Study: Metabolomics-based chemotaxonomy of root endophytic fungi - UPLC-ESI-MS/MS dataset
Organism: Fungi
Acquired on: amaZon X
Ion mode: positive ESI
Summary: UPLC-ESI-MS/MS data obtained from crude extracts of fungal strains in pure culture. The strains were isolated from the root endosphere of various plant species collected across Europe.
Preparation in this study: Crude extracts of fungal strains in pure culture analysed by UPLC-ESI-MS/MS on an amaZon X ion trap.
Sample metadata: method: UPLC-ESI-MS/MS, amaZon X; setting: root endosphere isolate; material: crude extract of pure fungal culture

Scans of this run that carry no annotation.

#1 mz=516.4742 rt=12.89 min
big peaks, > 50 % at m/z 237.0537, 498.2323.
mid-size peaks, 10–50 % at m/z 219.0681, 234.0770, 283.2435, 326.1330, 390.1852, 499.2416, 500.2853.
small peaks, ≤ 10 % at m/z 159.1944, 193.0800, 213.1500, 238.0671, 282.1754, 284.2727, 307.2103, 308.2283, 366.2404, 367.2637, 385.1948, 388.1008, 391.2063, 392.1595, 397.0877, 406.2113, 408.2484, 456.2512, 497.2832.

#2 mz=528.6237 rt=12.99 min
big peaks, > 50 % at m/z 323.2207, 458.1836.
mid-size peaks, 10–50 % at m/z 253.1701, 295.2436, 305.1962, 324.2081, 456.1780, 459.1379, 510.2642, 511.2517.
small peaks, ≤ 10 % at m/z 217.0316, 227.1774, 254.1763, 255.2172, 279.2438, 281.1201, 306.1895, 325.1747, 362.2203, 376.0915, 392.2522, 421.2778, 432.1281, 440.0955, 457.1699, 472.3433, 512.2710, 513.2103.

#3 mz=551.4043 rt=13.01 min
big peaks, > 50 % at m/z 273.0776, 301.1411.
mid-size peaks, 10–50 % at m/z 270.9846, 274.0993, 302.2094, 463.2704, 511.1146, 533.2056, 534.2842.
small peaks, ≤ 10 % at m/z 178.9906, 245.0532, 255.1705, 291.0219, 304.3699, 304.9904, 319.1781, 360.1155, 377.3665, 414.0178, 440.2161, 458.1475, 464.2361, 465.1958, 514.2564, 532.1960, 534.6938, 535.1038, 536.6475.

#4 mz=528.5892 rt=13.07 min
big peaks, > 50 % at m/z 323.2299, 458.1499, 510.2335.
mid-size peaks, 10–50 % at m/z 253.1595, 279.2093, 283.2677, 295.2055, 324.2589, 456.2235, 457.2295, 459.1406, 511.2347, 512.2339.
small peaks, ≤ 10 % at m/z 251.1220, 270.3317, 273.0645, 281.2155, 305.2002, 306.2059, 376.0611, 392.1046, 407.2111, 411.3539, 420.2239, 422.2690, 461.2462, 493.2718, 513.3148.

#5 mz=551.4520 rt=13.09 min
big peaks, > 50 % at m/z 273.0565, 301.1671.
mid-size peaks, 10–50 % at m/z 255.0939, 274.0555, 531.3080, 532.2821, 533.3140, 534.2510.
small peaks, ≤ 10 % at m/z 267.0089, 275.0642, 291.0488, 302.2262, 319.2043, 339.2054, 419.2541, 438.2443, 439.2529, 441.2602, 449.2847, 463.2554, 465.1650, 505.2345, 507.2676, 530.5438, 535.1750, 535.3530, 547.2990, 549.2552.

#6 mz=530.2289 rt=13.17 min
big peaks, > 50 % at m/z 513.2295.
mid-size peaks, 10–50 % at m/z 295.2618, 297.2309, 311.1991, 323.2048, 407.2243, 495.2817, 512.2460, 514.2708.
small peaks, ≤ 10 % at m/z 227.1529, 265.1082, 281.2322, 282.2249, 293.1851, 296.2445, 298.2305, 324.2624, 394.1215, 406.2491, 408.3005, 448.2691, 449.2521, 457.2483, 462.1776, 467.2845, 485.2987, 494.2451, 515.1903.

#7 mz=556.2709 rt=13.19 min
big peaks, > 50 % at m/z 420.2155, 537.2361, 538.2747, 539.2037.
mid-size peaks, 10–50 % at m/z 283.2166, 283.3440, 285.9695, 311.3502, 312.3552, 318.2127, 319.0385, 339.2405, 373.2943, 380.1833, 381.1568, 389.1866, 390.1218, 421.1339, 442.2093, 479.3656, 484.2039, 495.2986, 512.2726, 522.2482, 527.3770, 536.5889, 540.1979, 548.0530.

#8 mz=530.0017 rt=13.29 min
big peaks, > 50 % at m/z 323.2302, 510.2444, 511.2319.
mid-size peaks, 10–50 % at m/z 187.1014, 251.1177, 269.2021, 281.2486, 295.2249, 297.2421, 305.2057, 324.2291, 392.1431, 407.2643, 418.1603, 420.1949, 444.1695, 458.1579, 460.1704, 472.2255, 512.2441, 513.1743.
small peaks, ≤ 10 % at m/z 225.1334, 282.2386, 406.1617, 422.1795, 461.2174, 473.2444, 483.2096.

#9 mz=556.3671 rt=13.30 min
big peaks, > 50 % at m/z 538.4711, 539.2246.
mid-size peaks, 10–50 % at m/z 264.2590, 265.1568, 273.1054, 274.0898, 275.1186, 277.1436, 282.3303, 300.2160, 311.3327, 319.0969, 323.2042, 371.1782, 416.2707, 512.2109, 515.0643, 519.3333, 521.3948, 528.2908, 536.2623, 536.8339, 537.2211, 539.5787, 540.2318, 547.6522, 551.2278, 554.3378.

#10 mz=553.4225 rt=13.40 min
big peaks, > 50 % at m/z 273.0872.
mid-size peaks, 10–50 % at m/z 274.0850, 303.1898.
small peaks, ≤ 10 % at m/z 244.9955, 271.0698, 291.1045, 294.3274, 304.1719, 418.6780, 439.1623, 549.3306.

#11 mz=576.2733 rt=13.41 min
big peaks, > 50 % at m/z 531.2746.
mid-size peaks, 10–50 % at m/z 233.1100, 251.1208, 532.2634.
small peaks, ≤ 10 % at m/z 252.0797, 279.1492, 395.2342, 451.3301, 495.3023, 511.3097, 513.3487, 529.1812, 530.7291, 531.8662, 556.2628, 557.3279, 558.1372, 574.2705.

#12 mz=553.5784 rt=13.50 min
big peaks, > 50 % at m/z 273.0720, 303.1641.
mid-size peaks, 10–50 % at m/z 274.1115, 304.1365.
small peaks, ≤ 10 % at m/z 271.7905, 305.0530, 323.0535, 507.2282, 516.3962, 535.2831, 536.3600, 550.5220, 551.3102.
